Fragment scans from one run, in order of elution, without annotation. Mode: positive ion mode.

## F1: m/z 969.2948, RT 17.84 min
951.787 (999), 909.970 (831), 848.728 (731), 951.003 (591), 908.804 (564), 652.422 (406), 880.853 (396), 579.524 (371), 407.667 (326), 933.638 (326), 927.225 (323), 838.704 (319), 565.720 (313), 806.266 (311), 665.317 (299), 600.547 (274), 868.797 (269), 790.721 (268), 633.210 (266), 881.724 (264), 629.629 (262), 723.401 (256)

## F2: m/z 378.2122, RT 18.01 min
99.040 (999), 360.414 (981), 361.235 (719), 141.075 (542), 248.234 (470), 113.124 (450), 157.152 (405), 123.145 (313), 343.030 (300), 142.094 (194), 85.114 (192), 231.198 (172), 280.147 (164), 109.138 (161), 155.166 (161), 154.155 (159), 159.194 (152), 197.240 (152), 336.330 (146), 293.329 (136), 137.135 (120), 279.105 (114)

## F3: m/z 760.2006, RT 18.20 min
355.071 (999), 223.064 (444), 281.052 (413), 299.062 (372), 184.074 (348), 285.010 (291), 225.043 (175), 341.019 (137), 359.029 (135), 185.077 (133), 267.000 (107), 429.089 (105), 186.078 (87), 371.102 (59), 207.033 (42)

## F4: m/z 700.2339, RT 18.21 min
355.071 (999), 285.010 (337), 281.052 (243), 299.062 (221), 223.064 (166), 267.000 (117), 149.045 (90), 225.043 (81)

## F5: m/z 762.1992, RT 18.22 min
355.071 (999), 357.068 (847), 223.064 (651), 356.071 (547), 281.051 (543), 299.062 (435), 285.010 (339), 225.045 (290), 301.059 (250), 283.048 (227), 282.052 (208), 300.062 (187), 287.007 (174), 224.064 (168), 267.000 (135), 286.011 (123), 341.017 (118), 361.027 (112), 359.029 (104), 431.087 (98), 343.015 (90), 430.090 (67)

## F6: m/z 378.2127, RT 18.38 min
360.344 (999), 361.299 (612), 115.102 (501), 248.138 (458), 99.138 (410), 113.069 (355), 157.043 (352), 359.320 (323), 123.120 (316), 111.004 (261), 101.127 (218), 318.261 (198), 141.089 (171), 137.116 (158), 343.164 (156), 139.080 (129), 155.138 (128), 125.169 (116), 177.157 (111), 332.324 (108), 289.293 (108), 231.198 (102)

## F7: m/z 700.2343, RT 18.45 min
355.071 (999), 281.052 (274), 285.010 (268), 299.062 (251), 359.029 (246), 341.019 (243), 223.064 (198), 267.000 (96), 225.044 (91), 429.090 (91), 149.045 (77), 371.102 (57)

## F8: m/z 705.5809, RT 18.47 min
184.074 (999), 185.077 (256), 186.078 (102)

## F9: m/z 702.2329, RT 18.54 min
357.068 (999), 355.071 (845), 356.070 (368), 184.071 (272), 281.051 (227), 343.016 (185), 223.064 (174), 431.090 (156), 361.025 (155), 283.049 (137), 285.010 (132), 299.061 (130), 373.102 (107), 287.007 (98), 359.031 (94), 300.063 (87), 301.058 (81), 341.016 (80), 371.103 (71), 225.061 (68), 149.045 (67), 118.938 (65)

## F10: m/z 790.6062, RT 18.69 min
184.074 (999), 649.525 (97), 605.541 (50), 774.852 (42)

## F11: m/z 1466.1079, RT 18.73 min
733.635 (999), 732.713 (770), 734.568 (356), 747.605 (151), 746.636 (103), 748.603 (61), 916.683 (60)

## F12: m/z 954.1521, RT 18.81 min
905.210 (999), 831.188 (825), 919.185 (501), 847.162 (219), 817.170 (215), 937.324 (161), 921.209 (142), 936.721 (92), 849.212 (65), 743.167 (58), 683.134 (47), 848.533 (40)

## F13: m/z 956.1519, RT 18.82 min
907.218 (999), 833.190 (737), 921.281 (593), 939.173 (313), 849.210 (195), 819.113 (180), 906.586 (174), 923.286 (135), 832.313 (122), 920.614 (102), 851.296 (77), 831.176 (62), 937.770 (48), 850.391 (41)

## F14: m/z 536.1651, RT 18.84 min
281.052 (999), 299.062 (877), 415.038 (567), 149.045 (549), 344.977 (214), 341.019 (149), 221.085 (148), 359.029 (142), 223.064 (113), 326.967 (109), 147.066 (99), 167.056 (92), 239.096 (54), 225.044 (44)

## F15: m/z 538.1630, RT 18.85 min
281.052 (999), 417.036 (989), 283.049 (984), 149.045 (953), 301.060 (877), 299.062 (806), 282.052 (501), 300.063 (426), 346.974 (295), 151.042 (228), 416.038 (215), 343.016 (204), 147.066 (177), 221.085 (174), 361.027 (174), 415.037 (152), 223.066 (147), 328.964 (137), 167.056 (134), 344.977 (127), 150.044 (124), 345.977 (114)

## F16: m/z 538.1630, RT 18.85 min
521.216 (999), 505.199 (460), 520.348 (356), 504.268 (131), 283.117 (127), 281.148 (117), 282.137 (79), 519.669 (52)

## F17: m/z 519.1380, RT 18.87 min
281.052 (999), 299.062 (962), 149.045 (674), 344.977 (338), 415.038 (270), 221.085 (152), 326.968 (147), 341.019 (135), 147.066 (124), 359.030 (119), 167.056 (113), 223.064 (73), 225.043 (65), 239.095 (53)

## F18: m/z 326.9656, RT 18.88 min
309.214 (999), 308.278 (781), 267.224 (587), 238.259 (535), 281.256 (430), 250.974 (340), 171.219 (328), 269.205 (233), 197.137 (224), 109.108 (205), 283.238 (193), 177.091 (175), 123.155 (174), 280.343 (167), 217.105 (151), 192.942 (150), 253.172 (148), 266.254 (143), 111.090 (126), 295.260 (125), 222.281 (112), 163.172 (109)

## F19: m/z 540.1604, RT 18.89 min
283.049 (999), 301.060 (905), 419.034 (783), 149.045 (677), 151.042 (467), 285.047 (402), 284.049 (370), 303.057 (343), 302.060 (315), 417.036 (288), 299.061 (264), 282.052 (262), 281.052 (257), 418.036 (248), 300.064 (230), 346.975 (215), 348.973 (176), 223.080 (136), 147.066 (132), 343.016 (129), 345.013 (127), 363.024 (123)

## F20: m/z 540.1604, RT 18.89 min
523.201 (999), 507.175 (460), 522.485 (219), 283.070 (119), 506.337 (74), 285.077 (50), 284.076 (46)

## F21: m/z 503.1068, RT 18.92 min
149.045 (999), 281.052 (781), 299.062 (662), 415.038 (484), 344.977 (437), 221.085 (242), 326.966 (213), 341.018 (202), 147.066 (180), 359.029 (178), 167.056 (165), 239.095 (87)

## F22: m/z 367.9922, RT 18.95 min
350.403 (999), 349.415 (770), 265.279 (566), 123.163 (487), 351.176 (486), 348.232 (448), 327.214 (293), 331.667 (290), 307.369 (265), 292.316 (244), 321.183 (238), 294.196 (206), 212.193 (174), 187.158 (171), 236.272 (167), 194.083 (162), 293.349 (160), 221.165 (158), 254.100 (153), 209.092 (146), 270.203 (132), 99.107 (89)

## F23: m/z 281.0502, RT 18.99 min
281.048 (999), 263.293 (674), 266.965 (579), 235.175 (405), 265.180 (395), 123.084 (219), 245.204 (176), 206.254 (157), 207.066 (115), 217.170 (113), 137.110 (89), 253.075 (87), 113.140 (77), 175.184 (53), 227.253 (51), 237.296 (51), 219.140 (48), 121.104 (44), 93.125 (44), 203.210 (43), 159.108 (43), 248.190 (35)

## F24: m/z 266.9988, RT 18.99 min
249.210 (999), 221.138 (202), 169.116 (194), 207.180 (193), 203.055 (148), 207.791 (124), 115.083 (118), 189.198 (110), 121.120 (95), 231.174 (94), 179.218 (93), 208.949 (90), 225.138 (71), 171.205 (57), 248.249 (56), 220.125 (50)

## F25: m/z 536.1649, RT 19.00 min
281.052 (999), 299.062 (884), 149.045 (562), 415.037 (542), 344.977 (203), 221.085 (149), 341.018 (146), 359.029 (133), 223.064 (112), 326.967 (112), 147.066 (106), 167.056 (85), 239.096 (55), 225.044 (41)

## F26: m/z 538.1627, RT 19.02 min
283.049 (999), 301.060 (977), 417.036 (977), 149.045 (893), 281.052 (828), 299.062 (796), 282.052 (413), 300.062 (315), 346.975 (250), 151.042 (249), 361.027 (214), 343.016 (203), 223.065 (183), 147.066 (182), 328.963 (180), 221.085 (175), 167.056 (140), 416.038 (132), 415.036 (129), 359.028 (97), 150.044 (95), 345.977 (93)

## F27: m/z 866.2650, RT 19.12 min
817.272 (999), 355.066 (686), 357.097 (503), 356.171 (423), 831.189 (383), 816.525 (266), 734.777 (213), 505.179 (209), 431.112 (182), 503.210 (168), 281.176 (138), 371.160 (128), 447.138 (127), 579.198 (116), 445.177 (113), 373.184 (110), 429.151 (106), 372.193 (103), 734.038 (102), 521.158 (90), 446.257 (82), 504.218 (79)

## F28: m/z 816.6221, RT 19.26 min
631.716 (999), 758.788 (803), 675.821 (210), 630.741 (178), 629.744 (139), 675.194 (56), 798.899 (56), 757.933 (41)

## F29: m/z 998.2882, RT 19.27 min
429.087 (999), 503.092 (887), 963.314 (819), 355.049 (553), 281.050 (334), 371.081 (316), 445.162 (296), 962.636 (295), 341.076 (248), 299.083 (112), 519.150 (81), 267.039 (75), 741.197 (62), 359.060 (60), 415.056 (56), 961.451 (56), 285.028 (52)

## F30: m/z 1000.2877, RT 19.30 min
965.219 (999), 429.131 (360), 430.196 (313), 505.207 (307), 504.266 (286), 503.067 (257), 355.164 (256), 431.131 (255), 963.968 (187), 357.134 (166), 371.113 (141), 281.060 (131), 341.083 (125), 299.173 (120), 268.925 (103), 356.115 (101), 267.138 (99), 373.286 (92), 727.282 (91), 445.228 (90), 447.143 (82), 282.097 (80)

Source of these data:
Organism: Homo sapiens
Acquired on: LTQ Orbitrap Velos
Sample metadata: treatment: Ebola virus infection; material: hepatocarcinoma cell line cells; method: lipidomics LC-MS/MS positive mode, LTQ Orbitrap Velos; time: 0 h; extract: chloroform/methanol lipid phase (MPLEx)
Study: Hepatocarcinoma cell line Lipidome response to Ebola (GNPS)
